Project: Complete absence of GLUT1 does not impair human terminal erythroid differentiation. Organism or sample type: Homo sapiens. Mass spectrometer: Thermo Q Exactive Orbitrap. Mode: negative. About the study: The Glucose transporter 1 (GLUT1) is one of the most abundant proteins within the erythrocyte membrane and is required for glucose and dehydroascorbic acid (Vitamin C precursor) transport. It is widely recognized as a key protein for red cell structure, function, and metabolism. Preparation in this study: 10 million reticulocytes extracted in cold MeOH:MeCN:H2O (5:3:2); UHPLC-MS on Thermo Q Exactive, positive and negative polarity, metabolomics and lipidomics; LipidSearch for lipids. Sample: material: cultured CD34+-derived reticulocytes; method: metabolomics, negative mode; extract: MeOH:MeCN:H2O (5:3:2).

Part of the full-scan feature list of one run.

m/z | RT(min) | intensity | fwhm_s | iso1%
106.039 | 0.03 | 4.3e3 | 6 | -
118.925 | 0.07 | 6.0e3 | 7 | -
158.892 | 0.09 | 6.8e3 | 7 | -
191.107 | 0.09 | 1.5e3 | 4 | -
190.887 | 0.10 | 1.7e3 | 8 | -
149.059 | 0.10 | 1.4e3 | 3 | -
262.853 | 0.10 | 1.3e3 | 7 | -
224.032 | 0.11 | 1.8e3 | 19 | -
817.158 | 0.11 | 1.5e3 | 7 | -
272.901 | 0.12 | 1.6e3 | 14 | -
122.023 | 0.13 | 4.2e3 | 4 | -
114.933 | 0.14 | 1.5e4 | 8 | -
162.967 | 0.14 | 5.8e3 | 2 | -
118.941 | 0.14 | 1.7e3 | 20 | -
87.044 | 0.14 | 1.4e3 | 8 | -
657.158 | 0.14 | 1.4e3 | 5 | -
747.136 | 0.15 | 1.6e3 | 7 | -
213.055 | 0.15 | 1.6e3 | 8 | -
312.862 | 0.16 | 1.3e3 | 12 | -
118.925 | 0.17 | 6.7e3 | 5 | -
128.003 | 0.17 | 1.7e3 | 9 | -
138.018 | 0.18 | 7.2e3 | 10 | -
93.000 | 0.18 | 1.3e3 | 8 | -
157.920 | 0.19 | 1.4e3 | 4 | -
208.097 | 0.19 | 1.4e3 | 3 | -
177.859 | 0.19 | 1.5e3 | 3 | -
207.944 | 0.19 | 1.5e3 | 7 | -
144.065 | 0.20 | 1.9e3 | 13 | -
200.888 | 0.20 | 1.7e3 | 7 | -
114.933 | 0.22 | 1.4e4 | 3 | -
132.899 | 0.22 | 8.1e3 | 20 | -
314.078 | 0.22 | 6.1e3 | 25 | -
122.023 | 0.22 | 4.6e3 | 4 | -
132.922 | 0.22 | 4.1e3 | 6 | -
729.178 | 0.22 | 3.9e3 | 22 | -
196.901 | 0.22 | 2.7e3 | 6 | -
167.019 | 0.22 | 1.8e3 | 18 | -
227.165 | 0.22 | 1.6e3 | 3 | -
141.070 | 0.22 | 1.6e3 | 21 | -
163.022 | 0.22 | 1.5e3 | 10 | -
314.885 | 0.22 | 1.4e3 | 6 | -
746.138 | 0.23 | 3.6e3 | 20 | -
115.002 | 0.23 | 2.1e3 | 4 | -
445.084 | 0.23 | 1.6e3 | 19 | -
254.961 | 0.23 | 1.4e3 | 7 | -
155.045 | 0.23 | 1.3e3 | 6 | -
387.097 | 0.23 | 1.3e3 | 4 | -
656.160 | 0.24 | 1.7e3 | 15 | -
151.888 | 0.24 | 1.6e3 | 8 | -
159.978 | 0.24 | 1.4e3 | 9 | -
805.105 | 0.24 | 1.3e3 | 6 | -
281.248 | 0.26 | 2.1e3 | 7 | -
290.924 | 0.26 | 1.6e3 | 24 | -
228.030 | 0.26 | 1.5e3 | 6 | -
206.949 | 0.26 | 1.3e3 | 3 | -
80.915 | 0.27 | 6.2e3 | 8 | -
177.985 | 0.27 | 3.3e3 | 6 | -
161.035 | 0.27 | 1.7e3 | 13 | -
90.008 | 0.27 | 1.5e3 | 7 | -
170.045 | 0.27 | 1.4e3 | 6 | -
134.972 | 0.28 | 6.7e3 | 4 | -
78.917 | 0.28 | 6.5e3 | 6 | -
118.925 | 0.28 | 4.3e3 | 4 | -
142.948 | 0.28 | 1.7e3 | 6 | -
115.050 | 0.28 | 1.3e3 | 16 | -
747.136 | 0.29 | 1.8e3 | 9 | -
657.158 | 0.29 | 1.6e3 | 5 | -
893.155 | 0.29 | 1.5e3 | 5 | 69
178.972 | 0.29 | 1.3e3 | 9 | -
91.028 | 0.29 | 1.3e3 | 9 | -
683.173 | 0.30 | 2.9e3 | 3 | -
93.000 | 0.30 | 1.8e3 | 6 | -
99.005 | 0.30 | 5.5e3 | 2 | -
140.984 | 0.30 | 1.4e3 | 13 | -
210.917 | 0.31 | 1.7e3 | 23 | -
190.887 | 0.31 | 1.6e3 | 10 | -
162.967 | 0.32 | 8.1e3 | 12 | -
122.031 | 0.32 | 3.1e3 | 14 | -
163.039 | 0.32 | 1.9e3 | 6 | -
184.949 | 0.32 | 1.7e3 | 18 | -
222.915 | 0.32 | 1.3e3 | 16 | -
154.927 | 0.33 | 2.4e3 | 12 | -
377.004 | 0.33 | 1.7e3 | 18 | -
314.885 | 0.33 | 1.4e3 | 4 | -
731.177 | 0.34 | 1.8e3 | 17 | -
159.978 | 0.34 | 1.8e3 | 11 | -
304.964 | 0.34 | 1.7e3 | 26 | -
114.055 | 0.34 | 1.3e3 | 12 | -
99.018 | 0.35 | 2.4e3 | 10 | -
212.849 | 0.35 | 1.7e3 | 10 | -
140.984 | 0.35 | 1.6e3 | 5 | -
111.044 | 0.35 | 1.5e3 | 14 | -
116.070 | 0.35 | 1.4e3 | 10 | -
96.921 | 0.35 | 1.4e3 | 5 | -
198.931 | 0.35 | 1.3e3 | 12 | -
126.055 | 0.35 | 1.3e3 | 13 | -
176.883 | 0.36 | 1.4e3 | 11 | -
176.887 | 0.36 | 2.0e3 | 10 | -
284.267 | 0.36 | 1.9e3 | 6 | -
209.849 | 0.36 | 1.4e3 | 12 | -
